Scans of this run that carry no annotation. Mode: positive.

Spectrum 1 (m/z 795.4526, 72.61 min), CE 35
peaks:
  245.2753: 4
  313.1711: 5
  381.4485: 8
  403.4105: 4
  421.0690: 18
  421.6738: 16
  438.7784: 10
  439.4047: 57
  551.3732: 4
  597.4510: 100
  615.0948: 15

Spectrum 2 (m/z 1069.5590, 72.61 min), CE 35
peaks:
  555.7303: 35
  588.3998: 88
  591.0142: 53
  907.4784: 52
  916.6621: 100
  987.4392: 44
  1034.6887: 88
  1053.3430: 95

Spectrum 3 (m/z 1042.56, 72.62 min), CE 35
peaks:
  382.2090: 35
  926.2220: 57
  929.1482: 74
  988.8579: 100

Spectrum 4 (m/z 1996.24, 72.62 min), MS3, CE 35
peaks:
  1774.9292: 11
  1860.8374: 18
  1861.4487: 17
  1883.9880: 33
  1890.4153: 21
  1905.7090: 57
  1908.0764: 10
  1916.3755: 100
  1926.5383: 16
  1930.6328: 36
  1932.1277: 58
  1938.9751: 55
  1942.7844: 41
  1946.3438: 20
  1948.9407: 17
  1950.3245: 36
  1951.1409: 10
  1959.4409: 12
  1963.2952: 10
  1964.7986: 33
  1977.3813: 15
  1979.0249: 10
  1979.6665: 22
  1981.5735: 13
  1983.5740: 19
  1986.2561: 11
  1989.3936: 31
  1991.7673: 19

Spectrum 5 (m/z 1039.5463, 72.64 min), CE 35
peaks:
  955.4926: 85
  1003.3029: 100

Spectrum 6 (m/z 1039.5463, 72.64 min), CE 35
peaks:
  369.4969: 100
  911.2126: 44

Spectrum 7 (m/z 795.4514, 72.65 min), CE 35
peaks:
  328.8776: 3
  403.3890: 9
  421.3599: 39
  439.2711: 90
  457.0583: 5
  566.4819: 3
  597.3771: 100
  614.6791: 6
  615.4047: 3
  777.5063: 5

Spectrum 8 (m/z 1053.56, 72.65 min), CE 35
peaks:
  739.7121: 100
  895.3971: 80

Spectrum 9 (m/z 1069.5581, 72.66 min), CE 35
peaks:
  491.2785: 60
  699.5596: 74
  700.9706: 16
  717.3545: 18
  868.5508: 100
  993.9202: 33
  1034.8358: 16
  1052.7532: 67
  1054.3674: 30

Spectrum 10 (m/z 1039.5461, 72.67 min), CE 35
peaks:
  697.6005: 23
  729.7356: 80
  837.5100: 100
  882.9207: 45
  1003.6149: 23

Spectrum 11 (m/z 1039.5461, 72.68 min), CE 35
peaks:
  712.8712: 40
  770.5377: 78
  775.4950: 44
  791.7574: 100
  922.5020: 41

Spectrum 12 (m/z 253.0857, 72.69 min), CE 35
peaks:
  129.0609: 6
  151.0000: 100
  151.9908: 8
  164.9035: 3
  185.0279: 6
  197.1615: 6
  211.1487: 7
  217.1729: 13
  225.1417: 15
  235.1203: 30
  238.1455: 21

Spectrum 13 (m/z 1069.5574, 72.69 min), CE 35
peaks:
  417.9141: 95
  909.8818: 47
  1053.0377: 56
  1053.8610: 100

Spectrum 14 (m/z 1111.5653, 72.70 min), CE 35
peaks:
  965.5875: 100
  1074.4956: 57
  1082.2971: 67
  1092.5162: 91

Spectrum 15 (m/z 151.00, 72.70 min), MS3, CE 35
peaks:
  79.1670: 100

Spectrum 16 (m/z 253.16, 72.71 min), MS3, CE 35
peaks:
  119.1739: 70
  158.0934: 94
  178.9208: 100

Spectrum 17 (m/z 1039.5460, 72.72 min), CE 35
peaks:
  567.3898: 96
  669.0737: 49
  672.0940: 38
  761.6031: 100
  833.5916: 90

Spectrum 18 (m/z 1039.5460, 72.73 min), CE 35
peaks:
  375.7077: 33
  616.5682: 20
  839.3990: 31
  994.7338: 100
  997.9027: 11
  1005.6208: 15

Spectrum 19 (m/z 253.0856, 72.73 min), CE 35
peaks:
  129.0177: 33
  150.9575: 100
  152.0611: 5
  166.1739: 4
  177.1727: 8
  181.9747: 4
  184.9826: 7
  197.1255: 5
  210.8389: 5
  223.0604: 4
  238.0553: 33
  239.1849: 3

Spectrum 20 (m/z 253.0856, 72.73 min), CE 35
peaks:
  128.9813: 8
  150.9946: 100
  152.0422: 18
  167.1913: 4
  196.9963: 6
  198.1663: 6
  225.1506: 12
  238.0487: 29

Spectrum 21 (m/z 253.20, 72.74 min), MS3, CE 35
peaks:
  109.5486: 61
  151.0178: 100

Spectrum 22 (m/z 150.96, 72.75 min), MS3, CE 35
peaks:
  57.0475: 100

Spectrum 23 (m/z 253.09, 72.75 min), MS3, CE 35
peaks:
  151.0607: 100
  167.4404: 5
  179.0423: 8
  185.0431: 4
  194.0467: 11
  197.2055: 28
  211.0693: 5
  225.1814: 7
  238.1008: 19

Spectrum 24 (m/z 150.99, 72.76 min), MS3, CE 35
peaks:
  95.1432: 65
  107.0665: 58
  111.0634: 41
  123.0250: 100

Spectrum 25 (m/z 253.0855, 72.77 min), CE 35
peaks:
  129.0074: 5
  150.9978: 100
  152.0055: 7
  166.9208: 3
  195.0047: 4
  197.0212: 6
  225.2242: 4
  235.1337: 3
  238.0667: 36
  239.2248: 6

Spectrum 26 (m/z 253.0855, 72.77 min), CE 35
peaks:
  129.0118: 9
  151.0110: 100
  151.9554: 20
  155.1786: 5
  167.0523: 5
  178.8540: 5
  185.0333: 4
  196.9819: 8
  225.0913: 23
  226.1323: 5
  238.1428: 20
  239.0993: 10

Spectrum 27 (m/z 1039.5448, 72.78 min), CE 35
peaks:
  368.4555: 100
  995.6089: 81

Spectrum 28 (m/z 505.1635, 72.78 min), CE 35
peaks:
  253.0606: 100
  293.0691: 5
  434.3110: 5
  487.3004: 12

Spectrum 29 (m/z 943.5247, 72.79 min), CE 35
peaks:
  361.2830: 41
  453.8363: 44
  631.2960: 14
  651.2213: 31
  661.2109: 48
  795.4716: 82
  845.7217: 35
  924.4300: 100

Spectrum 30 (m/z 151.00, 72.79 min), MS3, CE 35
peaks:
  78.8932: 66
  123.0639: 100

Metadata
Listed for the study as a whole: food metagenome, blank sample
Acquired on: LTQ-FT (Thermo Fisher Scientific)
This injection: food: Tofu; organism: food metagenome
Title: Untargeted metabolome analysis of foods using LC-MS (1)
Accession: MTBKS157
